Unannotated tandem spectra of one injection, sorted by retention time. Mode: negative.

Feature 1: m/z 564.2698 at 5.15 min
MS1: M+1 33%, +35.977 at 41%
Product m/z	Int.
124.004	100
245.111	71
79.955	28
130.049	28
144.064	28
194.008	28
61.987	14
106.973	14
112.996	14
195.010	14

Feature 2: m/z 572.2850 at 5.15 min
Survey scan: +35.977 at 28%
Product m/z	Int.
323.137	100
119.980	75
198.095	25
204.087	25
572.289	25
41.997	21
138.022	21
141.017	21
151.045	21
156.995	21

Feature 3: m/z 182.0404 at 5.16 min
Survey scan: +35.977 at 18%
Product m/z	Int.
41.997	100
79.956	30
69.008	20
41.016	10
59.012	10
65.999	10
83.042	10
96.027	10
96.999	10
108.024	10

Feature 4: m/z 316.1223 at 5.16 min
Product m/z	Int.
152.040	100

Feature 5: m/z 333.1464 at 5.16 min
Product m/z	Int.
87.007	100
61.989	21
104.034	21
98.027	14
110.025	14
229.083	14
59.014	7
82.033	7
100.040	7
113.020	7

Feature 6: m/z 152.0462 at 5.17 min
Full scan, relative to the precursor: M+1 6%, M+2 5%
Product m/z	Int.
79.959	100

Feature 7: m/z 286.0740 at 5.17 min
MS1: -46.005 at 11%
Product m/z	Int.
124.006	100
59.015	67
94.986	67
60.020	33
154.021	33
199.079	33
200.181	33
244.174	33
72.047	29
81.958	29

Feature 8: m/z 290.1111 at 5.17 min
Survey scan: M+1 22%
Product m/z	Int.
116.989	100
152.019	100
286.047	100
61.990	86
68.012	86
72.007	86
78.922	86
79.958	86
83.016	86
88.039	86

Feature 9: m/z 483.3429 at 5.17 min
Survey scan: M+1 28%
Product m/z	Int.
370.227	100
111.018	67
114.029	67
83.048	33
85.029	33
113.021	33
127.040	33
209.046	33
210.989	33
224.175	33

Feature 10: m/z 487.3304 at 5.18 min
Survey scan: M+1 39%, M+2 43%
Product m/z	Int.
483.328	100
78.916	25
124.011	25
163.070	25
175.066	25
179.050	25
200.046	25
201.055	25
215.120	25
262.108	25

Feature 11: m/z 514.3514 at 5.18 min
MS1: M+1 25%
Product m/z	Int.
61.988	100
452.334	7

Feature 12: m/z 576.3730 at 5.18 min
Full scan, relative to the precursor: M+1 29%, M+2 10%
Product m/z	Int.
124.006	100
61.991	4
122.975	4
452.331	4

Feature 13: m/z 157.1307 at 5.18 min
Product m/z	Int.
59.015	100

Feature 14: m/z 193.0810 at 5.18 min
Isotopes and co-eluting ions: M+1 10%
Product m/z	Int.
59.014	100
44.999	67
150.024	33
57.034	29
58.002	29
69.038	29
71.014	29
73.031	29
76.969	29
79.961	29

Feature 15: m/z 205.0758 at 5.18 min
Product m/z	Int.
58.029	100
118.039	67
59.017	33
59.991	33
55.022	29
60.996	29
61.986	29
66.000	29
71.019	29
79.955	29

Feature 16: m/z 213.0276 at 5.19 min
Product m/z	Int.
59.016	100
140.026	100
57.033	50
42.000	43
66.035	43
68.054	43
70.031	43
79.956	43
81.036	43
83.062	43

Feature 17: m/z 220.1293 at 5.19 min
Product m/z	Int.
59.013	100
80.964	100
148.055	50
61.989	43
67.030	43
79.964	43
85.027	43
86.029	43
91.038	43
94.029	43

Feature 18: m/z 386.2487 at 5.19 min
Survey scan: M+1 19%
Product m/z	Int.
327.189	100
369.206	100
59.016	50
79.955	50
101.026	50
144.065	50
228.040	50
266.187	50
308.208	50
324.202	50

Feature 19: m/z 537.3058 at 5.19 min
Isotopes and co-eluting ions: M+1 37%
Product m/z	Int.
279.123	100
326.181	100
127.026	50
141.017	50
165.033	50
167.025	50
179.060	50
229.132	50
269.146	50
278.926	50

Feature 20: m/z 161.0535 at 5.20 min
Product m/z	Int.
60.996	100
72.975	20
59.018	14
101.067	7
55.022	6
80.972	6

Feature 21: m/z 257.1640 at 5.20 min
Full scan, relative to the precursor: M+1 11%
Product m/z	Int.
130.086	100
83.052	37
41.999	20
81.033	15
59.015	12
195.151	10
127.041	7
158.959	7
79.958	5
82.065	5

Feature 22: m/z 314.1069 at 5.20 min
Product m/z	Int.
232.115	100
80.962	67
117.053	67
124.012	67
130.086	67
59.014	33
83.024	33
89.024	33
91.025	33
116.073	33

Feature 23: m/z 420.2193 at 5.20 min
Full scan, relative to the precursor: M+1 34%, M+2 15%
Product m/z	Int.
100.041	100
101.025	100
199.107	100
420.213	100
61.992	50
119.035	50
124.004	50
127.049	50
142.057	50
155.127	50

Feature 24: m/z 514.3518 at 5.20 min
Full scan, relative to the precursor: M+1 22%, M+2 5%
Product m/z	Int.
61.988	100
452.331	6

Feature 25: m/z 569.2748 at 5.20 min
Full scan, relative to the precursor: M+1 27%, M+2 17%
Product m/z	Int.
61.988	100
143.036	75
452.313	75
116.927	50
96.953	25
124.003	25
216.077	25
277.128	25
366.957	25
370.078	25

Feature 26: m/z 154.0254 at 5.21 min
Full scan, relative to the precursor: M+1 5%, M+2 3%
Product m/z	Int.
79.959	100
94.982	15

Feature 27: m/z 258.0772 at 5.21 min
Product m/z	Int.
124.009	100
75.009	67
79.958	67
80.969	67
83.048	67
84.056	67
130.091	67
131.090	67
166.028	67
196.158	67

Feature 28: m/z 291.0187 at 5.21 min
Product m/z	Int.
41.998	100
59.014	67
75.009	67
72.995	33
80.961	33
84.005	33
86.034	33
116.037	33
122.033	33
150.035	33

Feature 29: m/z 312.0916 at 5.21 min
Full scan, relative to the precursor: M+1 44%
Product m/z	Int.
80.969	100
61.987	67
125.017	67
126.060	67
167.020	67
79.960	33
123.989	33
208.031	33
252.057	33
66.010	29

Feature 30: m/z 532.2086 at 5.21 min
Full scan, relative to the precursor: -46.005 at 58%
Product m/z	Int.
124.006	100
78.919	15
327.230	15
473.140	15
61.991	8
79.959	8
122.980	8
154.028	8
174.042	8
179.050	8

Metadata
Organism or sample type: Haliotis discus hannai
Mass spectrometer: ABI Sciex 5600 TripleTOF
Run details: acclimation: 30 °C for 62 days; material: hepatopancreas; method: negative ion mode, HILIC; treatment: 31 °C acute heat for 3 hours; heat exposure: group H exposure to 31°C for 3hours; chromatography: HILIC; Acquity UPLC BEH Amide (100 x 2.1mm, 1.7µm)
Study: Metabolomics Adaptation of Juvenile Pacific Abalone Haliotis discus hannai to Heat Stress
